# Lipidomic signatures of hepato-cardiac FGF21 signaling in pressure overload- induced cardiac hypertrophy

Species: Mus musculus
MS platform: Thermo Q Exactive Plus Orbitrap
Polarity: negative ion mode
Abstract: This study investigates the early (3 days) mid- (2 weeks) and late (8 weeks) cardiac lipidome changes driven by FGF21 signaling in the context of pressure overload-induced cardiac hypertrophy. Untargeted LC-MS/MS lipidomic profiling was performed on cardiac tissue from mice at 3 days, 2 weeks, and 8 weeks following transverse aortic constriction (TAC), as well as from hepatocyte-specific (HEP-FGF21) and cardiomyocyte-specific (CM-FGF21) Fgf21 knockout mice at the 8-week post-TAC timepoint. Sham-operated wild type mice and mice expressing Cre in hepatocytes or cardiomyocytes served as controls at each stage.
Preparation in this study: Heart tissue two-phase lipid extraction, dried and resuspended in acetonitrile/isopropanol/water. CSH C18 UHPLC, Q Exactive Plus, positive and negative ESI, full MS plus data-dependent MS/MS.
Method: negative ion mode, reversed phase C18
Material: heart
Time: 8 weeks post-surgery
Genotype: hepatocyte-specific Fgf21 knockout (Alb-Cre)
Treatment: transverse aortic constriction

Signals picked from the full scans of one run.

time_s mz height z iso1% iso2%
339 179.859 7.6e4 - - -
339 353.025 6.9e4 - - -
339 309.175 6.6e4 - - -
339 862.434 6.4e4 1 85 -
339 241.825 6.3e4 - - -
339 197.856 6.0e4 - - -
339 541.031 5.9e4 - - -
340 176.858 8.7e4 - - -
340 307.002 8.2e4 - - -
340 561.037 7.9e4 - - -
340 784.551 7.8e4 - - -
340 215.845 7.7e4 - - -
340 629.025 6.6e4 - - -
341 217.878 9.9e4 - - -
341 227.907 9.2e4 - - -
341 230.988 7.8e4 - - -
341 212.997 6.7e4 - - -
341 201.879 6.1e4 - - -
341 245.824 2.5e5 - - -
341 198.903 1.8e5 - - -
341 198.864 1.7e5 - - -
341 335.857 1.6e5 - - -
341 338.858 1.4e5 - - -
341 183.916 1.3e5 - - -
341 207.878 1.2e5 - - -
341 212.910 1.1e5 - - -
341 359.846 9.4e4 - - -
341 240.911 9.1e4 - - -
341 787.540 9.1e4 - - -
341 247.824 8.5e4 - - -
341 228.905 7.8e4 - - -
341 369.000 7.7e4 - - -
341 369.036 7.4e4 - - -
341 265.011 7.2e4 - - -
341 206.850 6.8e4 - - -
341 223.019 6.2e4 - - -
343 336.856 3.3e5 - - -
343 201.858 3.0e5 - - -
343 822.530 2.9e5 1 50 -
343 242.823 2.6e5 - - -
343 926.593 1.6e5 1 78 -
343 243.906 1.4e5 - - -
343 332.856 1.4e5 - - -
343 747.610 7.5e4 - - -
343 304.866 7.4e4 - - -
343 204.878 7.1e4 - - -
343 202.856 6.9e4 - - -
343 823.625 6.6e4 - - -
343 274.896 6.1e4 - - -
343 245.895 2.9e5 - - -
343 847.535 1.6e5 1 65 -
343 178.858 1.2e5 - - -
343 491.342 9.9e4 - - -
343 171.884 8.6e4 - - -
343 161.912 7.6e4 - - -
343 205.877 6.2e4 - - -
343 183.855 5.9e4 - - -
344 937.455 1.1e5 - - -
344 810.566 7.3e4 - - -
345 820.551 2.9e5 1 45 -
345 866.593 1.8e5 1 64 -
345 902.593 1.5e5 1 67 -
345 923.438 6.0e4 - - -
346 537.329 1.8e5 - - -
346 746.607 1.3e5 - - -
347 601.031 6.0e4 - - -
348 577.032 6.0e4 - - -
348 327.008 5.9e4 - - -
349 746.613 2.7e5 - - -
349 999.491 2.7e5 1 74 -
349 729.471 1.6e5 - - -
349 709.647 1.3e5 - - -
351 203.940 3.2e5 - - -
351 206.941 2.9e5 - - -
351 998.491 2.2e5 - - -
351 733.503 1.9e5 - - -
351 180.972 1.8e5 - - -
351 243.077 1.8e5 - - -
351 687.545 1.6e5 1 60 -
351 230.931 1.3e5 - - -
351 206.972 1.2e5 - - -
351 186.998 1.0e5 - - -
351 419.033 1.0e5 - - -
351 433.048 8.9e4 - - -
351 154.973 8.6e4 - - -
351 447.028 7.4e4 - - -
351 200.939 3.7e5 - - -
351 224.880 3.1e5 - - -
351 221.878 2.6e5 - - -
351 180.889 1.5e5 - - -
351 694.482 1.4e5 - - -
351 661.031 1.3e5 - - -
351 235.108 1.2e5 - - -
351 255.233 1.2e5 - - -
351 849.748 1.1e5 - - -
351 726.644 9.8e4 - - -
351 397.031 9.1e4 - - -
351 166.890 8.1e4 - - -
353 218.877 2.9e5 - - -
353 175.888 2.2e5 - - -
353 176.886 2.0e5 - - -
353 248.973 1.8e5 - - -
353 174.076 1.5e5 - - -
353 241.010 1.4e5 - - -
353 269.005 1.3e5 - - -
353 791.518 1.2e5 - - -
353 579.028 1.2e5 - - -
353 174.887 1.1e5 - - -
353 511.040 1.1e5 - - -
353 455.014 1.0e5 - - -
353 163.888 1.0e5 - - -
353 465.018 9.6e4 - - -
353 226.994 8.2e4 - - -
353 539.035 8.0e4 - - -
353 257.005 7.6e4 - - -
353 212.997 7.1e4 - - -
353 395.036 6.7e4 - - -
353 543.046 6.7e4 - - -
354 712.493 2.0e5 - - -
354 178.887 2.0e5 - - -
354 172.888 1.7e5 - - -
354 234.929 1.4e5 - - -
354 327.233 1.2e5 - - -
354 258.007 1.2e5 - - -
354 710.650 9.2e4 - - -
354 497.025 9.1e4 - - -
354 445.032 8.3e4 - - -
354 272.023 8.1e4 - - -
354 429.037 6.8e4 - - -
354 483.009 6.8e4 - - -
355 945.394 4.1e5 1 89 -
355 473.283 2.8e5 - - -
355 162.887 2.5e5 - - -
355 150.888 2.4e5 - - -
355 164.888 2.3e5 - - -
355 800.524 1.7e5 - - -
355 158.889 1.6e5 - - -
355 918.548 1.6e5 1 69 -
355 273.017 1.4e5 - - -
355 161.888 1.3e5 - - -
355 177.888 1.3e5 - - -
355 196.878 8.9e4 - - -
355 479.033 8.6e4 - - -
355 219.004 7.7e4 - - -
355 154.991 6.6e4 - - -
355 224.995 6.5e4 - - -
357 919.443 3.6e5 1 69 -
357 762.601 2.4e5 - - -
357 180.858 1.9e5 - - -
357 918.444 1.7e5 - - -
357 798.529 1.7e5 - - -
357 262.995 9.9e4 - - -
357 387.027 9.9e4 - - -
357 321.018 9.4e4 - - -
357 188.997 9.2e4 - - -
358 483.045 9.4e4 - - -
358 231.004 9.1e4 - - -
358 220.984 9.1e4 - - -
358 289.012 8.1e4 - - -
358 469.029 7.3e4 - - -
358 232.929 7.0e4 - - -
358 565.012 6.6e4 - - -
358 287.012 6.1e4 - - -
359 204.988 1.0e5 - - -
359 197.002 8.4e4 - - -
359 716.503 7.7e4 - - -
359 236.995 6.9e4 - - -
360 373.011 1.4e5 - - -
360 323.014 8.9e4 - - -
360 214.993 8.4e4 - - -
360 315.008 7.4e4 - - -
360 194.988 7.3e4 - - -
360 206.988 6.6e4 - - -
360 577.031 6.2e4 - - -
360 339.008 6.1e4 - - -
360 319.002 6.1e4 - - -
360 233.930 1.2e5 - - -
360 340.860 7.9e4 - - -
360 347.014 7.2e4 - - -
360 267.006 6.4e4 - - -
361 401.043 6.3e4 - - -
362 822.567 1.4e5 1 61 -
362 369.000 6.8e4 - - -
362 332.998 6.7e4 - - -
362 182.986 6.1e4 - - -
362 816.555 1.7e5 - - -
362 874.561 1.4e5 - - -
362 1025.507 1.4e5 - - -
362 990.554 1.3e5 - - -
362 259.001 9.0e4 - - -
362 720.498 8.4e4 - - -
362 369.036 7.4e4 - - -
363 172.097 3.6e5 1 12 -
363 893.567 1.8e5 - - -
363 186.112 1.5e5 - - -
363 247.000 1.1e5 - - -
363 337.030 8.9e4 - - -
363 561.037 7.5e4 - - -
363 341.858 7.2e4 - - -
363 746.505 6.9e4 - - -
